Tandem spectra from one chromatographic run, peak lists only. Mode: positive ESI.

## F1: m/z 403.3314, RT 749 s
123.0779 650
124.0802 745
135.0799 698
211.1009 761
259.1012 634
262.1699 745
263.1538 619
266.1456 745
273.1726 634
273.1989 634
285.2311 666
291.1610 793
299.1624 793
313.1828 856
315.1584 761
317.2127 714
319.2282 698
319.2670 619
329.1761 666
333.2185 619
343.2296 777
345.2458 999
347.2124 650
357.8327 634
373.1783 682
385.2314 619
401.2616 698
401.2988 951

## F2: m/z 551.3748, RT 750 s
123.1221 362
146.9470 416
163.1068 422
181.0803 315
181.1017 315
226.9518 429
252.2683 442
254.2853 731
257.2731 302
268.0551 315
283.3271 349
284.2978 442
293.1341 315
320.2350 315
407.2602 349
416.4111 349
417.2278 342
464.5252 529
465.5147 456
489.2484 322
490.2791 302
492.5489 999
493.5505 429
548.4288 315
548.5729 315
549.3534 509
549.4138 302
549.4612 462

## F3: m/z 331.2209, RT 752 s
104.9883 690
109.0984 836
110.1091 636
121.0993 636
122.0320 563
123.0818 836
134.9997 618
149.0617 836
162.1381 854
179.1073 817
197.0775 672
207.8727 799
214.0708 745
222.1244 527
229.1170 727
232.1336 872
233.1537 709
244.3008 672
247.2057 563
251.0383 672
261.1282 654
273.1510 672
276.2354 545
287.1991 817
329.1815 999

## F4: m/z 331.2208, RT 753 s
121.1010 565
140.0806 829
147.1161 679
168.1453 302
175.0807 679
193.0377 735
197.8682 302
219.1111 679
240.2661 735
261.0822 999
261.1079 585
263.1154 547
263.1671 867
270.2170 339
273.1664 886
275.1220 471
284.1535 509
286.1768 829
300.6761 641
315.1236 490
329.3319 509

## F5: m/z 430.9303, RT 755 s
54.0089 166
90.9790 191
109.0663 166
109.0995 179
123.0885 211
158.9628 999
175.1146 179
215.0368 207
219.1011 191
226.9513 467
229.1963 179
247.1028 199
259.1483 179
261.1404 171
275.1588 175
277.1665 187
289.2340 191
290.2233 183
303.1923 305
305.1327 171
320.2267 175
325.1608 175
365.2984 215
375.2163 296
397.2058 183
429.2870 300
429.3259 268
429.3718 179

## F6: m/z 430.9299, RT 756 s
90.9772 86
92.0507 77
119.9928 72
158.9633 728
195.1001 82
226.8856 86
226.9504 999
227.0266 77
227.1285 72
227.9537 111
229.8573 77
253.1382 76
289.2180 74
291.1200 76
293.1383 72
319.1927 74
333.1565 72
363.2128 81
373.2609 82
375.3166 82
387.3092 77
389.2815 74
428.2822 135
428.3115 82
429.2606 232
429.2920 156
429.3376 230
429.3716 86

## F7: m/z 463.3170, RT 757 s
158.9670 276
165.0851 253
177.1723 353
181.0801 247
193.0820 264
197.1237 300
233.1196 264
251.0903 288
251.1294 253
262.1439 276
279.1558 253
289.1333 264
307.1186 347
317.2499 253
319.1565 276
329.1903 400
333.1684 276
347.2158 306
360.3028 264
373.3049 270
373.3330 382
401.2952 300
458.0423 288
460.3130 282
461.2737 564
461.3217 329
461.3558 999
461.3966 276

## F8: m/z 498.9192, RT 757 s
123.0489 164
136.1179 118
158.9628 999
173.0239 121
173.0815 128
186.1284 141
189.0507 123
193.1890 123
205.0780 128
213.0830 126
226.9491 941
253.0428 113
258.2747 113
259.2800 123
268.3038 186
270.3141 118
277.0940 113
319.2164 121
403.2666 123
442.3114 131
457.2863 159
478.5468 116
495.5677 226
495.6052 141
496.5486 534
496.8296 352
497.2875 242
497.3694 221

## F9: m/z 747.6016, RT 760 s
165.1714 361
175.9576 284
179.1028 254
197.1201 254
226.9488 739
228.9489 266
270.9749 473
275.1056 272
321.1922 260
325.0598 349
327.2129 278
387.3031 355
392.9918 266
403.3175 260
406.9672 272
421.3788 278
450.2528 266
512.3298 337
646.2679 296
669.5622 260
680.4421 266
743.6174 290
743.7856 266
744.4769 544
744.6966 378
745.5477 999
745.6686 479
745.8184 402

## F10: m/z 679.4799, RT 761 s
126.1076 469
135.0076 469
158.9613 489
201.1025 591
201.1618 550
243.9437 500
268.9636 693
310.1628 459
337.1705 530
341.0152 489
355.3127 530
362.9223 663
391.2104 520
403.3535 469
409.2027 459
410.1414 459
425.1870 520
458.1596 571
490.4088 510
525.8978 612
607.3964 938
608.3929 622
615.4948 489
621.5189 479
663.4536 622
664.4380 591
676.4175 581
677.4000 999

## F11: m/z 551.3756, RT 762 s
123.0406 179
163.0785 175
163.1471 191
191.1914 172
209.0782 179
226.2502 179
226.9543 263
228.2365 172
254.2810 999
268.2920 179
271.3100 214
279.1555 172
282.3170 420
359.1171 175
360.1777 179
389.2458 187
417.2068 175
464.5123 236
465.5095 267
465.5439 175
481.2809 278
489.2763 195
492.5519 259
548.3528 397
549.2667 297
549.3604 480
549.7714 198
549.8521 172

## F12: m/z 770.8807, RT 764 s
99.0808 73
158.9625 77
177.1871 64
185.2055 65
208.1084 66
226.8933 75
226.9490 999
227.9458 64
228.9516 73
243.9354 68
289.2196 68
292.1550 64
294.9330 142
334.2452 72
346.7503 75
350.1871 64
362.9224 463
430.9116 163
431.9168 70
498.9103 83
522.5840 66
523.6006 115
639.6102 62
657.9415 62
722.3853 64
767.4987 82
767.7209 106
768.7230 73

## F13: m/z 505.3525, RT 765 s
123.0395 521
127.0344 382
189.1594 360
221.1172 360
256.2579 485
261.1438 382
264.1215 404
275.1613 654
276.1031 352
277.1392 477
284.3156 448
293.1458 375
293.2753 360
295.1667 521
299.0089 375
301.2122 419
333.2744 360
357.2018 389
373.1719 382
379.2522 411
389.3000 382
415.2741 477
444.3042 426
503.2886 955
503.3169 771
503.3527 999
503.4054 397
503.4633 411

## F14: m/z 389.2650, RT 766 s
112.0821 493
119.0871 547
123.0774 520
149.0214 616
175.0323 671
178.9900 588
179.0284 657
213.0478 657
213.8417 575
221.1030 588
251.1242 575
261.1445 506
275.1521 534
291.1631 616
295.1811 506
304.1633 547
310.2192 479
317.2027 534
319.2265 506
330.2445 684
331.1937 657
342.1817 575
342.7342 493
350.7618 520
351.2503 534
355.1705 616
387.2222 999
387.2533 506

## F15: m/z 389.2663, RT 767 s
103.9602 396
132.9852 330
137.1277 330
139.1207 347
163.0379 421
177.0980 339
178.9863 388
191.0649 339
212.8392 388
219.0986 710
229.8391 355
252.1320 322
255.1561 322
261.1843 339
273.1425 314
275.1627 396
299.1816 363
301.2066 363
307.1567 372
319.1953 396
323.1869 355
331.2661 372
339.9881 438
348.1805 339
361.2325 339
373.2180 330
387.1722 570
387.2366 999

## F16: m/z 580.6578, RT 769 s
107.9635 143
119.1505 130
130.1578 145
131.0961 145
158.9625 164
199.0145 127
209.1475 132
226.9500 373
240.9046 130
243.9455 256
253.1477 130
254.2845 999
255.2823 177
282.3126 544
296.3275 172
303.2243 156
326.1566 137
339.2180 132
406.3388 140
464.3512 140
492.5531 396
498.5323 143
510.5524 151
510.6055 132
515.4525 174
520.5853 206
563.5993 188
578.3754 159

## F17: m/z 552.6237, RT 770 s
90.0072 304
123.0662 298
165.0949 357
193.1971 324
216.9194 291
227.2569 318
240.2772 357
254.2806 556
262.1077 304
277.2328 291
282.3094 542
291.2278 364
293.1707 304
319.2196 304
351.1722 298
400.1705 304
401.2223 291
461.3696 318
465.5220 410
492.5493 629
493.5533 999
508.5352 337
514.4681 304
549.3247 357
549.4998 311
549.5698 337
550.5911 417
550.6293 834

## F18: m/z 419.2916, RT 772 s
109.0349 443
123.0464 432
125.0904 535
137.0550 453
158.9605 474
163.1491 422
179.0614 546
193.1083 546
208.1375 464
213.1057 443
221.1176 494
319.1729 525
321.2386 484
322.1454 494
329.1904 474
329.2503 443
331.2469 494
331.3447 453
332.1060 535
337.2386 464
357.2438 597
361.2247 875
362.3632 464
371.2372 587
403.2751 432
417.2584 999
417.3002 813
417.3627 639

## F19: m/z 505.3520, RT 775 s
101.0604 322
124.0442 389
147.1153 342
151.1060 335
158.9664 523
209.0863 362
233.0329 355
234.9022 335
248.2088 355
256.2625 657
257.2612 422
277.1962 342
280.1600 348
284.0479 362
284.2936 670
307.1977 570
323.1395 348
331.2037 409
337.2512 375
351.6869 328
393.0829 348
487.8121 369
491.1764 369
502.3330 416
503.3159 958
503.3705 878
503.3810 999
503.4028 791

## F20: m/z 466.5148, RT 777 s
123.0419 288
123.1218 275
158.9642 496
164.0737 335
175.1063 322
183.0618 295
193.0815 302
220.9761 342
223.1264 349
226.9474 523
242.2449 537
263.1576 315
307.1494 288
309.1304 315
313.2032 302
333.2587 335
334.1593 309
338.2284 315
347.1410 295
349.1650 302
361.2775 362
401.2985 315
403.3212 282
448.3259 328
448.5029 369
457.2239 295
463.2983 999
464.3023 510

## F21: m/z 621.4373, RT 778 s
54.9698 325
97.1060 402
114.0888 689
133.0837 348
157.1076 333
158.9583 364
226.9469 821
264.9902 325
277.1403 341
277.1768 542
284.2966 395
349.0274 341
352.2513 341
352.8901 449
353.0287 402
362.9316 797
417.2268 348
420.8875 402
430.9013 356
508.5439 379
509.5565 457
510.5374 611
557.4371 333
618.4271 379
619.3886 829
619.3987 999
619.4557 759
619.9051 402

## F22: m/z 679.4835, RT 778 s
106.9668 399
158.9667 807
170.1015 424
177.1111 391
200.9789 383
223.0937 399
226.9486 599
227.9538 366
270.9746 375
291.1639 383
301.1375 391
345.1673 366
380.4330 366
466.2910 458
479.2871 383
495.2587 383
543.2893 391
543.4239 391
549.3107 375
551.3230 516
607.3991 483
607.8419 375
608.3882 399
617.6611 483
641.9355 533
676.7296 416
677.4264 749
677.4374 999

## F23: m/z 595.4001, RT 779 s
135.0031 474
141.0947 577
155.1081 546
190.0480 463
207.1111 628
222.1182 474
226.9487 989
233.1546 505
273.1716 597
282.3120 999
287.3180 453
295.2599 453
296.3328 597
305.1745 577
343.0808 453
371.7365 494
397.2534 453
409.2668 463
463.3669 566
475.2775 453
506.2981 474
507.5602 463
525.2780 525
538.5825 536
592.8746 453
593.3640 772
593.3815 999
593.4584 536

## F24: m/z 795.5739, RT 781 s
130.1587 264
157.1002 264
158.9617 458
209.0551 259
216.9267 276
221.1153 300
226.9469 359
242.9196 323
265.1070 259
269.0819 317
279.1554 270
291.1447 253
291.1703 317
292.2822 264
303.2655 282
331.2768 300
362.9239 364
405.2837 259
411.9261 282
508.5417 999
509.5413 447
523.5876 317
527.2878 282
605.7142 264
693.8527 259
793.4527 311
793.5249 311
793.6499 353

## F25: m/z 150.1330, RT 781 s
106.0604 318
118.0638 354
120.0778 345
124.9722 283
133.0740 796
134.0983 274
135.1020 999
136.1220 486
150.1298 442

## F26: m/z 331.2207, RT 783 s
91.0525 695
119.0850 651
121.0981 695
139.1110 564
156.1608 782
159.0543 637
169.0567 681
178.1161 420
183.0643 463
187.0688 449
187.8810 608
189.0422 420
240.2679 593
261.1611 521
263.1269 521
268.8464 999
273.1542 651
275.0988 550
302.1776 377
329.2109 362

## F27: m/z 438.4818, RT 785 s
121.1003 688
123.0398 304
155.0732 352
155.1079 368
164.9234 623
170.0492 320
179.0656 344
186.1831 999
195.1383 392
214.2075 336
240.0580 344
242.2587 344
251.1209 304
265.1355 320
284.2960 384
289.2101 392
303.1885 328
307.1801 320
315.1216 336
348.2388 336
372.1621 360
377.2594 336
377.2903 336
379.2646 336
420.1990 312
420.4520 360
435.3059 480
436.2498 328

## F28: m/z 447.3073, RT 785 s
106.9490 294
107.9487 328
123.0479 356
151.0350 349
158.1618 321
158.9604 308
164.0759 363
174.9446 301
175.0269 568
226.9487 404
248.1962 301
279.1547 308
291.2309 356
301.1438 328
329.1529 342
333.0789 335
333.1646 315
333.2605 349
336.1809 335
346.0287 335
400.2418 335
410.2867 301
429.2682 363
444.2841 308
445.2397 999
445.2731 390
445.3217 670
445.3594 684

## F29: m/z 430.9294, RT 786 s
158.9623 999
159.9682 116
182.9637 108
205.1212 127
226.1199 119
226.9483 192
228.2168 121
228.9993 105
235.1309 153
237.1026 103
240.1341 103
243.0669 132
243.1290 119
251.1325 113
261.1148 134
274.2041 119
278.8742 116
291.1244 113
293.2133 134
302.1381 100
347.1574 100
360.1337 105
371.2435 100
372.2067 111
372.3181 108
383.2543 148
429.2154 111
429.3375 111

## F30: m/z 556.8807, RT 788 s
94.9118 127
122.0989 127
125.0571 139
134.9498 154
142.1580 127
150.0167 139
158.9631 281
161.7995 148
216.9221 355
226.9507 999
283.2499 154
286.1043 207
326.1697 142
331.8812 168
342.8556 133
345.1702 124
366.9051 136
376.8883 139
425.2692 130
431.3491 136
443.2066 157
443.2485 136
445.2076 136
501.3429 136
525.3620 222
531.2426 130
554.3762 222
554.8696 139

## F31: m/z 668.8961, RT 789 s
122.0967 182
158.9621 267
161.0990 120
162.1263 150
219.1716 132
226.9503 999
227.9498 120
244.1552 153
307.1488 132
342.8777 123
362.9211 470
363.9283 123
416.2670 173
430.9138 508
436.2533 123
488.8939 129
498.8978 167
530.5281 135
557.5065 126
566.8862 259
586.7689 147
612.4473 135
634.8939 135
635.9221 126
665.5030 132
665.5616 129
665.8954 138
667.2983 129

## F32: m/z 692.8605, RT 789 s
132.9847 82
158.9639 86
183.1476 82
185.1149 84
186.1117 90
216.9187 344
218.9182 143
226.9499 999
235.1309 99
242.9151 82
294.1492 86
352.8934 285
362.9205 172
366.9052 78
391.2814 84
420.8682 78
424.1086 82
425.2857 86
430.9195 95
434.8886 111
472.8805 95
486.1429 80
488.3440 78
502.8817 103
505.8990 105
539.4352 78
560.8152 105
690.7792 115

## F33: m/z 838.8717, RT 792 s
158.9620 80
162.0707 43
197.1204 48
223.0828 42
226.9489 667
242.1010 59
242.9190 49
294.9387 194
328.1683 45
329.2472 47
331.1414 43
331.2764 45
333.2828 88
355.0579 42
362.9250 565
383.8021 44
427.8885 45
430.9115 999
431.9156 118
434.4183 44
437.2646 47
498.9018 353
566.8834 214
570.1969 43
571.0004 45
634.8715 62
645.3384 43
702.8733 67

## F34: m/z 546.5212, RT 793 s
140.0208 400
158.9621 999
173.1125 477
220.9371 411
226.9596 477
253.0991 488
257.1429 577
261.9108 488
293.1667 389
295.1466 389
298.9200 433
303.0948 500
309.0842 533
309.1717 577
323.0212 389
325.0060 500
325.0850 389
335.2327 389
340.8609 433
352.8820 422
387.0290 389
398.2253 488
435.3639 411
436.2448 411
460.2495 533
503.3145 522
514.2147 433
526.3087 422

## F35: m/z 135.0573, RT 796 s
105.0506 285
106.0605 378
115.9414 311
120.0807 520
121.0899 999
122.0792 294

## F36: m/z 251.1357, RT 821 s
84.9663 302
144.9243 403
148.0124 428
149.9060 285
152.9467 252
155.0833 294
159.0468 243
161.8833 243
164.9236 227
164.9492 243
167.9168 512
168.9214 579
170.9226 311
177.9159 302
185.9345 319
188.9766 235
190.9325 227
191.0673 235
198.9325 327
203.9381 999
208.9455 327
216.9616 319
226.1481 285
234.9462 420
235.9376 252

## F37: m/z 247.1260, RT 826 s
108.0854 240
113.0367 112
124.0067 464
135.0518 999
135.0660 328
145.9614 352
148.9171 104
149.9073 272
152.9295 400
154.0688 256
155.9322 272
158.8914 288
163.9615 248
177.8959 280
182.9244 360
183.9137 176
185.9220 168
191.0344 320
194.9079 336
194.9441 200
228.9615 248

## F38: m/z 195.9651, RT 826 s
87.9347 322
113.9378 263
117.0694 243
117.9324 283
120.9515 500
128.0261 302
134.9408 230
138.9553 999
144.9412 329
156.9597 730
174.9740 473
186.9302 125
192.8737 256

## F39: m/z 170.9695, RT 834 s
96.9453 265
97.9532 150
116.9301 999
134.9408 265

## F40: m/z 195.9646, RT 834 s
106.9915 413
120.9512 999
129.9793 250
134.9570 465
137.9820 500
138.9546 379
155.0760 258
155.0933 250
156.9614 344
161.9417 327
174.9735 431
175.9712 344
185.0167 379
192.9816 293

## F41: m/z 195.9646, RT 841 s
48.0554 362
58.9163 370
116.8952 327
116.9317 301
120.9473 456
122.9475 319
128.9739 362
134.9433 396
138.9599 706
148.9610 258
152.9543 319
156.9593 999
174.9686 870
175.9767 379
176.9312 370
177.9572 129
179.9808 431

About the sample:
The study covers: Acropora, Porites
Instrument: maXis
Transect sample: D
Material: coral or algae tissue disc
Extract: 70% methanol
Setting: Vostok island
Method: maXis qTOF positive mode
Dataset: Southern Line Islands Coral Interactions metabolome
